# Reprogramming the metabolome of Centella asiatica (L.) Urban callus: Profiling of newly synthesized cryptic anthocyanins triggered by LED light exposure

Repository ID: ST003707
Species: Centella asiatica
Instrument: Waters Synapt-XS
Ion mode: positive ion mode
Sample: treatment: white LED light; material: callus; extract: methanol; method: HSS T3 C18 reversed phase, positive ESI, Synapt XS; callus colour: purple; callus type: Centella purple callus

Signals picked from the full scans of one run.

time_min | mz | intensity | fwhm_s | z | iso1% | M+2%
10.88 | 354.311 | 2.6e2 | 1 | - | - | -
10.88 | 542.271 | 1.9e2 | 2 | - | - | -
10.88 | 599.230 | 2.4e2 | 3 | - | - | -
10.88 | 531.205 | 2.4e2 | 3 | 1 | 45 | -
10.88 | 199.195 | 2.4e2 | 6 | - | - | -
10.88 | 200.009 | 2.3e2 | 2 | - | - | -
10.90 | 352.116 | 1.9e2 | 2 | - | - | -
10.90 | 293.237 | 1.8e2 | 6 | - | - | -
10.90 | 545.231 | 2.1e2 | 1 | - | - | -
10.90 | 435.165 | 3.3e2 | 3 | - | - | -
10.90 | 249.133 | 2.5e2 | 2 | - | - | -
10.91 | 227.146 | 2.0e2 | 2 | - | - | -
10.91 | 385.179 | 1.8e2 | 2 | - | - | -
10.91 | 385.172 | 1.9e2 | 2 | - | - | -
10.92 | 165.133 | 1.8e2 | 2 | - | - | -
10.92 | 224.147 | 3.8e2 | 19 | - | - | -
10.93 | 680.509 | 2.6e2 | 3 | - | - | -
10.93 | 430.212 | 2.4e2 | 5 | - | - | -
10.93 | 229.161 | 2.1e2 | 2 | - | - | -
10.93 | 194.138 | 1.8e2 | 1 | - | - | -
10.93 | 280.120 | 3.0e2 | 6 | - | - | -
10.94 | 424.253 | 2.2e2 | 2 | - | - | -
10.94 | 429.210 | 5.1e2 | 3 | - | - | -
10.94 | 725.269 | 5.1e2 | 3 | - | - | -
10.94 | 747.253 | 4.6e2 | 4 | - | - | -
10.95 | 387.142 | 4.4e2 | 3 | - | - | -
10.95 | 430.205 | 2.0e2 | 2 | - | - | -
10.95 | 726.265 | 2.4e2 | 2 | - | - | -
10.96 | 331.236 | 2.0e2 | 1 | - | - | -
10.97 | 354.247 | 2.1e2 | 2 | - | - | -
10.99 | 165.128 | 1.8e2 | 5 | - | - | -
11.00 | 170.111 | 1.9e2 | 1 | - | - | -
11.01 | 359.269 | 2.0e2 | 2 | - | - | -
11.01 | 331.238 | 5.4e2 | 5 | - | - | -
11.01 | 354.315 | 3.3e2 | 8 | - | - | -
11.01 | 309.251 | 3.0e2 | 6 | - | - | -
11.02 | 724.528 | 2.5e2 | 6 | - | - | -
11.02 | 435.164 | 1.9e2 | 4 | - | - | -
11.02 | 195.083 | 4.2e2 | 3 | - | - | -
11.02 | 649.245 | 2.0e2 | 3 | - | - | -
11.03 | 437.149 | 2.4e2 | 2 | - | - | -
11.04 | 280.122 | 3.7e2 | 4 | - | - | -
11.04 | 158.110 | 2.2e2 | 8 | - | - | -
11.04 | 359.276 | 2.2e2 | 4 | - | - | -
11.05 | 171.162 | 3.4e2 | 3 | - | - | -
11.06 | 194.138 | 1.9e2 | 2 | - | - | -
11.06 | 295.248 | 1.8e2 | 8 | - | - | -
11.07 | 336.031 | 1.8e2 | 1 | - | - | -
11.08 | 387.258 | 2.2e2 | 2 | - | - | -
11.08 | 432.281 | 1.8e2 | 7 | - | - | -
11.09 | 309.246 | 2.0e2 | 1 | - | - | -
11.09 | 309.256 | 1.9e2 | 2 | - | - | -
11.11 | 171.165 | 4.2e2 | 18 | - | - | -
11.11 | 174.144 | 2.7e2 | 11 | - | - | -
11.11 | 199.196 | 2.2e2 | 6 | - | - | -
11.12 | 376.268 | 1.8e2 | 2 | - | - | -
11.12 | 207.144 | 1.8e2 | 9 | - | - | -
11.13 | 647.290 | 2.0e2 | 5 | - | - | -
11.13 | 768.553 | 1.9e2 | 3 | - | - | -
11.14 | 387.139 | 1.9e2 | 1 | - | - | -
11.14 | 599.308 | 2.2e2 | 2 | - | - | -
11.15 | 354.315 | 4.6e2 | 13 | - | - | -
11.15 | 194.135 | 2.8e2 | 7 | - | - | -
11.15 | 295.255 | 1.9e2 | 2 | - | - | -
11.15 | 387.147 | 1.8e2 | 1 | - | - | -
11.15 | 521.177 | 2.0e2 | 2 | - | - | -
11.15 | 516.224 | 1.9e2 | 1 | - | - | -
11.15 | 158.111 | 1.9e2 | 4 | - | - | -
11.15 | 359.265 | 1.8e2 | 2 | - | - | -
11.15 | 599.323 | 2.1e2 | 4 | - | - | -
11.16 | 229.162 | 2.3e2 | 6 | - | - | -
11.17 | 229.164 | 2.0e2 | 1 | - | - | -
11.18 | 165.129 | 2.0e2 | 3 | - | - | -
11.19 | 611.358 | 2.7e2 | 3 | 1 | 50 | -
11.19 | 200.005 | 2.6e2 | 13 | - | - | -
11.20 | 354.320 | 3.8e2 | 3 | - | - | -
11.20 | 224.147 | 3.4e2 | 10 | - | - | -
11.21 | 271.177 | 3.6e2 | 2 | - | - | -
11.21 | 271.180 | 2.8e2 | 2 | - | - | -
11.22 | 415.314 | 2.0e2 | 2 | - | - | -
11.22 | 170.110 | 1.9e2 | 5 | - | - | -
11.22 | 224.151 | 3.3e2 | 6 | - | - | -
11.22 | 187.145 | 3.1e2 | 9 | - | - | -
11.23 | 398.283 | 2.1e2 | 2 | - | - | -
11.24 | 199.199 | 2.2e2 | 2 | - | - | -
11.26 | 602.173 | 2.0e2 | 2 | - | - | -
11.26 | 174.144 | 2.4e2 | 5 | - | - | -
11.26 | 601.193 | 5.8e2 | 3 | - | - | -
11.26 | 544.179 | 3.7e2 | 1 | - | - | -
11.27 | 359.268 | 3.1e2 | 3 | - | - | -
11.27 | 295.251 | 1.9e2 | 5 | - | - | -
11.28 | 359.272 | 1.8e2 | 2 | - | - | -
11.28 | 194.135 | 2.8e2 | 16 | - | - | -
11.30 | 461.179 | 2.6e2 | 3 | 1 | 33 | -
11.30 | 229.161 | 2.2e2 | 7 | - | - | -
11.30 | 437.329 | 2.4e2 | 3 | - | - | -
11.30 | 174.145 | 2.2e2 | 4 | - | - | -
11.30 | 439.801 | 2.1e2 | 3 | - | - | -
11.31 | 354.318 | 3.2e2 | 6 | - | - | -
11.31 | 439.809 | 2.6e2 | 1 | - | - | -
11.32 | 540.143 | 2.1e2 | 2 | - | - | -
11.32 | 420.303 | 1.8e2 | 2 | - | - | -
11.33 | 280.120 | 3.5e2 | 24 | - | - | -
11.33 | 165.129 | 2.3e2 | 11 | - | - | -
11.34 | 187.143 | 3.1e2 | 10 | - | - | -
11.34 | 224.147 | 2.7e2 | 2 | - | - | -
11.36 | 421.242 | 2.1e2 | 2 | - | - | -
11.36 | 438.276 | 3.3e2 | 2 | - | - | -
11.36 | 170.111 | 1.9e2 | 3 | - | - | -
11.37 | 359.271 | 2.6e2 | 6 | - | - | -
11.38 | 421.252 | 2.1e2 | 2 | - | - | -
11.38 | 224.149 | 3.8e2 | 4 | - | - | -
11.38 | 493.049 | 2.3e2 | 2 | - | - | -
11.38 | 257.190 | 2.0e2 | 4 | - | - | -
11.39 | 461.819 | 2.5e2 | 3 | 2 | 45 | -
11.39 | 491.061 | 3.1e2 | 3 | - | - | -
11.39 | 248.190 | 2.2e2 | 7 | - | - | -
11.39 | 158.111 | 1.8e2 | 3 | - | - | -
11.39 | 442.319 | 1.8e2 | 1 | - | - | -
11.39 | 166.111 | 2.4e2 | 5 | - | - | -
11.39 | 459.342 | 2.4e2 | 3 | - | - | -
11.40 | 491.053 | 3.4e2 | 2 | - | - | -
11.44 | 332.239 | 2.8e2 | 2 | - | - | -
11.44 | 332.232 | 2.6e2 | 2 | - | - | -
11.44 | 337.193 | 4.2e2 | 2 | - | - | -
11.44 | 354.314 | 3.3e2 | 10 | - | - | -
11.44 | 165.127 | 2.8e2 | 4 | - | - | -
11.46 | 194.133 | 1.9e2 | 1 | - | - | -
11.46 | 472.842 | 2.2e2 | 2 | - | - | -
11.47 | 174.144 | 2.6e2 | 17 | - | - | -
11.48 | 229.161 | 2.9e2 | 18 | - | - | -
11.48 | 483.837 | 2.3e2 | 3 | - | - | -
11.48 | 464.332 | 1.8e2 | 2 | 2 | 51 | -
11.48 | 279.185 | 1.8e2 | 3 | - | - | -
11.48 | 194.140 | 1.9e2 | 1 | - | - | -
11.50 | 280.123 | 3.1e2 | 2 | - | - | -
11.51 | 325.134 | 1.9e2 | 3 | - | - | -
11.51 | 279.180 | 1.8e2 | 3 | - | - | -
11.51 | 199.195 | 2.5e2 | 12 | - | - | -
11.52 | 187.142 | 3.7e2 | 2 | - | - | -
11.54 | 359.276 | 2.6e2 | 3 | - | - | -
11.54 | 505.855 | 2.1e2 | 2 | - | - | -
11.55 | 165.128 | 2.5e2 | 1 | - | - | -
11.57 | 359.270 | 2.7e2 | 4 | - | - | -
11.59 | 248.187 | 2.0e2 | 4 | - | - | -
11.59 | 200.005 | 2.2e2 | 14 | - | - | -
11.60 | 187.145 | 3.2e2 | 8 | - | - | -
11.60 | 483.224 | 1.9e2 | 3 | - | - | -
11.62 | 248.192 | 2.1e2 | 5 | - | - | -
11.63 | 381.220 | 2.3e2 | 2 | - | - | -
11.63 | 432.270 | 2.8e2 | 3 | - | - | -
11.64 | 224.149 | 3.3e2 | 13 | - | - | -
11.64 | 199.195 | 2.3e2 | 5 | - | - | -
11.66 | 359.274 | 2.7e2 | 4 | - | - | -
11.66 | 194.135 | 2.7e2 | 16 | - | - | -
11.66 | 359.265 | 2.5e2 | 4 | 1 | 36 | -
11.67 | 248.189 | 1.8e2 | 1 | - | - | -
11.68 | 280.123 | 3.0e2 | 3 | - | - | -
11.68 | 224.145 | 3.1e2 | 3 | - | - | -
11.69 | 187.143 | 3.2e2 | 12 | - | - | -
11.69 | 478.262 | 2.4e2 | 3 | - | - | -
11.69 | 478.271 | 3.0e2 | 2 | 1 | 41 | -
11.69 | 325.136 | 2.3e2 | 3 | - | - | -
11.69 | 484.244 | 1.9e2 | 2 | - | - | -
11.70 | 170.113 | 1.8e2 | 5 | - | - | -
11.71 | 280.120 | 3.7e2 | 9 | - | - | -
11.71 | 248.191 | 2.4e2 | 3 | - | - | -
11.71 | 279.183 | 2.0e2 | 5 | - | - | -
11.71 | 354.319 | 3.5e2 | 8 | - | - | -
11.71 | 174.143 | 2.9e2 | 41 | - | - | -
11.71 | 199.195 | 2.4e2 | 4 | - | - | -
11.72 | 433.277 | 3.4e2 | 2 | - | - | -
11.72 | 359.271 | 2.1e2 | 2 | - | - | -
11.72 | 195.154 | 2.0e2 | 6 | - | - | -
11.73 | 224.148 | 3.5e2 | 2 | - | - | -
11.73 | 309.234 | 1.8e2 | 3 | - | - | -
11.74 | 485.243 | 3.3e2 | 2 | - | - | -
11.74 | 280.124 | 3.1e2 | 2 | - | - | -
11.74 | 199.199 | 2.0e2 | 6 | - | - | -
11.75 | 224.145 | 2.7e2 | 2 | - | - | -
11.75 | 229.162 | 2.3e2 | 4 | - | - | -
11.75 | 248.194 | 2.1e2 | 2 | - | - | -
11.76 | 158.111 | 2.4e2 | 7 | - | - | -
11.76 | 165.128 | 2.1e2 | 14 | - | - | -
11.79 | 224.148 | 3.1e2 | 9 | - | - | -
11.79 | 200.005 | 1.9e2 | 1 | - | - | -
11.80 | 343.147 | 2.0e2 | 2 | - | - | -
11.80 | 225.156 | 1.8e2 | 3 | - | - | -
11.80 | 342.136 | 2.0e2 | 3 | - | - | -
11.81 | 199.198 | 2.5e2 | 20 | - | - | -
11.83 | 293.235 | 1.9e2 | 2 | - | - | -
11.83 | 194.134 | 2.2e2 | 3 | - | - | -
11.84 | 432.280 | 4.4e2 | 5 | - | - | -
11.84 | 165.130 | 2.7e2 | 9 | - | - | -
11.84 | 229.160 | 2.1e2 | 2 | - | - | -
11.84 | 280.118 | 2.9e2 | 4 | - | - | -
11.84 | 266.191 | 2.0e2 | 2 | - | - | -
11.84 | 200.008 | 2.0e2 | 3 | - | - | -
11.84 | 227.201 | 1.9e2 | 2 | - | - | -
11.85 | 354.316 | 3.6e2 | 11 | - | - | -
11.85 | 187.143 | 3.0e2 | 6 | - | - | -
11.85 | 457.310 | 2.4e2 | 3 | - | - | -
11.86 | 457.306 | 2.2e2 | 3 | - | - | -
11.86 | 359.272 | 2.4e2 | 7 | - | - | -
11.86 | 229.164 | 2.7e2 | 4 | - | - | -
11.87 | 194.137 | 2.5e2 | 5 | - | - | -
11.89 | 616.260 | 1.8e2 | 3 | - | - | -
11.89 | 441.249 | 2.3e2 | 2 | - | - | -
11.89 | 279.184 | 1.9e2 | 3 | - | - | -
11.90 | 615.257 | 4.4e2 | 3 | - | - | -
11.90 | 200.005 | 1.8e2 | 5 | - | - | -
11.91 | 354.312 | 3.6e2 | 2 | - | - | -
11.91 | 415.170 | 1.8e2 | 1 | - | - | -
11.92 | 170.108 | 2.1e2 | 2 | - | - | -
11.93 | 311.240 | 1.8e2 | 2 | - | - | -
11.93 | 320.271 | 1.8e2 | 1 | - | - | -
11.93 | 685.239 | 1.8e2 | 2 | - | - | -
11.94 | 342.255 | 2.2e2 | 3 | - | - | -
11.94 | 194.133 | 2.6e2 | 3 | - | - | -
11.96 | 471.299 | 3.3e2 | 3 | - | - | -
11.96 | 248.193 | 2.7e2 | 7 | - | - | -
11.96 | 224.146 | 3.7e2 | 8 | - | - | -
11.97 | 269.233 | 2.4e2 | 2 | - | - | -
11.97 | 229.162 | 2.5e2 | 4 | - | - | -
11.97 | 359.272 | 3.3e2 | 7 | 1 | 29 | -
11.99 | 354.316 | 4.0e2 | 7 | - | - | -
11.99 | 224.150 | 3.6e2 | 2 | - | - | -
11.99 | 280.122 | 4.7e2 | 10 | - | - | -
12.00 | 342.132 | 1.8e2 | 2 | - | - | -
12.00 | 279.184 | 2.0e2 | 5 | - | - | -
12.02 | 337.265 | 1.9e2 | 4 | - | - | -
12.02 | 269.232 | 3.0e2 | 2 | - | - | -
12.02 | 225.153 | 1.8e2 | 4 | - | - | -
12.03 | 248.189 | 2.1e2 | 4 | - | - | -
12.03 | 359.272 | 2.7e2 | 4 | - | - | -
12.04 | 166.114 | 1.9e2 | 4 | - | - | -
12.05 | 364.302 | 2.8e2 | 2 | - | - | -
12.06 | 187.143 | 5.0e2 | 9 | - | - | -
12.07 | 353.261 | 5.5e2 | 3 | 1 | 27 | -
12.07 | 295.254 | 4.6e2 | 3 | - | - | -
12.07 | 348.301 | 2.5e2 | 3 | - | - | -
12.07 | 269.235 | 3.4e2 | 4 | - | - | -
12.07 | 408.263 | 2.1e2 | 3 | - | - | -
12.08 | 413.214 | 4.5e2 | 3 | - | - | -
12.08 | 351.242 | 2.0e2 | 3 | - | - | -
12.08 | 200.007 | 2.0e2 | 4 | - | - | -
12.08 | 170.111 | 2.0e2 | 6 | - | - | -
12.08 | 557.307 | 5.2e2 | 3 | - | - | -
12.09 | 535.318 | 4.6e2 | 3 | 1 | 50 | -
12.09 | 158.109 | 1.9e2 | 4 | - | - | -
12.10 | 337.267 | 2.4e2 | 2 | - | - | -
12.12 | 194.135 | 3.4e2 | 14 | - | - | -
12.12 | 224.148 | 4.1e2 | 9 | - | - | -
12.14 | 229.165 | 2.3e2 | 5 | - | - | -
12.15 | 359.268 | 2.8e2 | 3 | - | - | -
12.15 | 301.098 | 2.0e2 | 1 | - | - | -
12.17 | 246.173 | 5.6e2 | 3 | - | - | -
12.17 | 558.305 | 2.4e2 | 2 | - | - | -
12.17 | 199.196 | 2.1e2 | 4 | - | - | -
12.17 | 297.272 | 2.4e2 | 2 | - | - | -
12.18 | 269.235 | 1.8e2 | 3 | - | - | -
12.20 | 194.133 | 2.5e2 | 2 | - | - | -
12.20 | 246.170 | 2.2e2 | 2 | - | - | -
12.21 | 170.110 | 2.0e2 | 14 | - | - | -
12.22 | 354.316 | 4.0e2 | 3 | - | - | -
12.23 | 269.238 | 1.9e2 | 2 | - | - | -
12.23 | 229.161 | 3.2e2 | 7 | - | - | -
12.24 | 224.146 | 3.4e2 | 3 | - | - | -
12.24 | 359.268 | 3.1e2 | 3 | - | - | -
12.25 | 224.149 | 3.7e2 | 9 | - | - | -
12.25 | 165.130 | 2.3e2 | 3 | - | - | -
12.26 | 281.269 | 2.6e2 | 2 | - | - | -
12.26 | 229.164 | 2.5e2 | 3 | - | - | -
12.27 | 248.191 | 2.3e2 | 16 | - | - | -
12.28 | 359.269 | 2.6e2 | 2 | - | - | -
12.29 | 319.249 | 2.1e2 | 3 | - | - | -
12.29 | 281.273 | 1.9e2 | 2 | - | - | -
12.30 | 225.156 | 2.0e2 | 10 | - | - | -
12.30 | 199.197 | 1.8e2 | 1 | - | - | -
12.31 | 280.121 | 4.1e2 | 23 | - | - | -
12.31 | 354.322 | 3.0e2 | 1 | - | - | -
12.31 | 269.232 | 2.3e2 | 3 | - | - | -
12.31 | 230.158 | 2.1e2 | 4 | - | - | -
12.31 | 337.261 | 1.8e2 | 6 | - | - | -
12.32 | 171.164 | 5.1e2 | 59 | - | - | -
12.32 | 359.270 | 3.0e2 | 5 | - | - | -
12.33 | 351.246 | 2.1e2 | 5 | - | - | -
12.33 | 471.319 | 1.8e2 | 2 | - | - | -
12.34 | 200.003 | 2.0e2 | 2 | - | - | -
12.34 | 229.161 | 2.7e2 | 8 | - | - | -
12.34 | 281.268 | 2.0e2 | 4 | - | - | -
12.34 | 199.199 | 2.3e2 | 2 | - | - | -
12.34 | 158.110 | 2.0e2 | 4 | - | - | -
12.35 | 307.121 | 2.7e2 | 2 | - | - | -
12.35 | 166.111 | 2.2e2 | 14 | - | - | -
12.35 | 297.269 | 2.1e2 | 2 | - | - | -
12.36 | 248.190 | 2.5e2 | 5 | - | - | -
12.36 | 359.276 | 2.6e2 | 2 | - | - | -
12.36 | 281.273 | 1.9e2 | 2 | - | - | -
12.39 | 351.241 | 1.8e2 | 2 | - | - | -
12.39 | 337.260 | 1.9e2 | 3 | - | - | -
12.40 | 321.264 | 2.1e2 | 2 | - | - | -
12.40 | 319.253 | 1.8e2 | 4 | - | - | -
12.41 | 290.294 | 2.8e2 | 3 | - | - | -
12.41 | 174.143 | 2.6e2 | 4 | - | - | -
12.41 | 359.275 | 2.9e2 | 2 | - | - | -
12.41 | 337.264 | 2.1e2 | 2 | - | - | -
12.42 | 537.343 | 1.8e2 | 2 | - | - | -
12.42 | 200.004 | 2.0e2 | 4 | - | - | -
12.43 | 194.135 | 3.0e2 | 22 | - | - | -
12.43 | 319.248 | 2.2e2 | 6 | - | - | -
12.44 | 165.128 | 3.1e2 | 12 | - | - | -
12.45 | 337.260 | 2.7e2 | 2 | - | - | -
12.45 | 248.195 | 2.2e2 | 2 | - | - | -
12.46 | 194.132 | 2.9e2 | 3 | - | - | -
12.46 | 297.267 | 2.4e2 | 2 | - | - | -
12.47 | 229.162 | 3.3e2 | 13 | - | - | -
12.47 | 170.112 | 1.8e2 | 11 | - | - | -
12.47 | 219.196 | 3.8e2 | 3 | - | - | -
12.47 | 351.245 | 2.3e2 | 4 | - | - | -
12.47 | 199.196 | 2.3e2 | 10 | - | - | -
12.47 | 219.194 | 3.5e2 | 2 | - | - | -
12.47 | 166.112 | 2.3e2 | 4 | - | - | -
12.49 | 354.316 | 4.6e2 | 19 | - | - | -
12.49 | 224.146 | 3.0e2 | 1 | - | - | -
12.49 | 311.250 | 2.2e2 | 2 | - | - | -
12.50 | 281.272 | 2.2e2 | 7 | - | - | -
12.50 | 319.252 | 1.8e2 | 5 | - | - | -
12.51 | 359.276 | 2.6e2 | 2 | - | - | -
12.51 | 351.240 | 2.1e2 | 8 | - | - | -
12.51 | 280.120 | 3.2e2 | 3 | - | - | -
12.52 | 297.265 | 1.9e2 | 3 | - | - | -
12.52 | 166.113 | 2.1e2 | 7 | - | - | -
12.53 | 335.248 | 1.8e2 | 2 | - | - | -
12.54 | 281.278 | 2.4e2 | 1 | - | - | -
12.57 | 187.143 | 3.8e2 | 35 | - | - | -
12.57 | 359.273 | 3.4e2 | 6 | - | - | -
12.58 | 229.159 | 2.9e2 | 3 | - | - | -
12.58 | 337.258 | 2.6e2 | 1 | - | - | -
12.58 | 342.131 | 1.8e2 | 12 | - | - | -
12.58 | 321.269 | 1.8e2 | 3 | - | - | -
12.59 | 319.257 | 1.9e2 | 1 | - | - | -
12.59 | 158.110 | 2.1e2 | 5 | - | - | -
12.59 | 166.115 | 2.1e2 | 4 | - | - | -
12.60 | 199.196 | 2.3e2 | 5 | - | - | -
12.60 | 297.271 | 2.8e2 | 8 | - | - | -
12.60 | 248.190 | 2.7e2 | 11 | - | - | -
12.61 | 158.111 | 1.9e2 | 6 | - | - | -
12.62 | 229.159 | 2.7e2 | 3 | - | - | -
12.62 | 194.133 | 2.4e2 | 4 | - | - | -
12.62 | 319.247 | 2.2e2 | 3 | - | - | -
12.62 | 244.247 | 2.0e2 | 2 | - | - | -
12.62 | 297.265 | 2.5e2 | 5 | - | - | -
12.64 | 351.242 | 2.6e2 | 2 | - | - | -
12.65 | 174.143 | 3.5e2 | 16 | - | - | -
12.66 | 229.163 | 3.4e2 | 6 | - | - | -
12.66 | 337.261 | 2.8e2 | 4 | - | - | -
12.66 | 359.265 | 2.4e2 | 2 | - | - | -
12.66 | 339.208 | 2.0e2 | 2 | - | - | -
12.67 | 214.272 | 2.4e2 | 3 | - | - | -
12.67 | 170.113 | 1.9e2 | 3 | - | - | -
12.68 | 187.141 | 3.0e2 | 3 | - | - | -
12.68 | 354.316 | 4.5e2 | 9 | 1 | 24 | -
12.68 | 250.197 | 2.6e2 | 2 | - | - | -
12.68 | 166.113 | 2.4e2 | 2 | - | - | -
12.68 | 250.206 | 2.2e2 | 1 | - | - | -
12.68 | 332.311 | 1.9e2 | 2 | - | - | -
12.69 | 332.304 | 1.8e2 | 3 | - | - | -
12.70 | 170.111 | 2.1e2 | 6 | - | - | -
12.71 | 280.122 | 4.0e2 | 6 | - | - | -
12.71 | 224.149 | 3.9e2 | 19 | - | - | -
12.71 | 297.269 | 2.6e2 | 5 | - | - | -
12.71 | 230.166 | 1.8e2 | 2 | - | - | -
12.72 | 194.139 | 2.2e2 | 2 | - | - | -
12.72 | 230.161 | 2.0e2 | 5 | - | - | -
12.72 | 353.257 | 1.9e2 | 2 | - | - | -
12.72 | 281.272 | 2.3e2 | 4 | - | - | -
12.73 | 229.159 | 2.7e2 | 6 | - | - | -
12.74 | 199.199 | 2.4e2 | 3 | - | - | -
12.74 | 354.314 | 5.2e2 | 4 | - | - | -
12.74 | 166.115 | 2.0e2 | 4 | - | - | -
12.75 | 313.264 | 2.4e2 | 4 | - | - | -
12.75 | 198.202 | 2.0e2 | 3 | - | - | -
12.75 | 353.263 | 2.4e2 | 2 | - | - | -
12.75 | 342.129 | 1.8e2 | 4 | - | - | -
12.76 | 311.251 | 2.2e2 | 3 | - | - | -
12.77 | 337.262 | 3.2e2 | 4 | - | - | -
12.77 | 319.253 | 2.5e2 | 11 | - | - | -
12.77 | 240.253 | 2.7e2 | 2 | - | - | -
12.77 | 174.149 | 1.8e2 | 2 | - | - | -
12.78 | 229.159 | 2.7e2 | 6 | - | - | -
12.78 | 337.302 | 2.2e2 | 3 | - | - | -
12.78 | 225.154 | 1.9e2 | 12 | - | - | -
12.78 | 200.006 | 1.9e2 | 3 | - | - | -
12.79 | 344.325 | 2.3e2 | 3 | - | - | -
12.79 | 158.111 | 1.9e2 | 4 | - | - | -
12.79 | 281.269 | 2.0e2 | 3 | - | - | -
12.80 | 171.165 | 4.8e2 | 50 | - | - | -
12.80 | 301.100 | 2.0e2 | 2 | - | - | -
12.81 | 170.109 | 1.9e2 | 4 | - | - | -
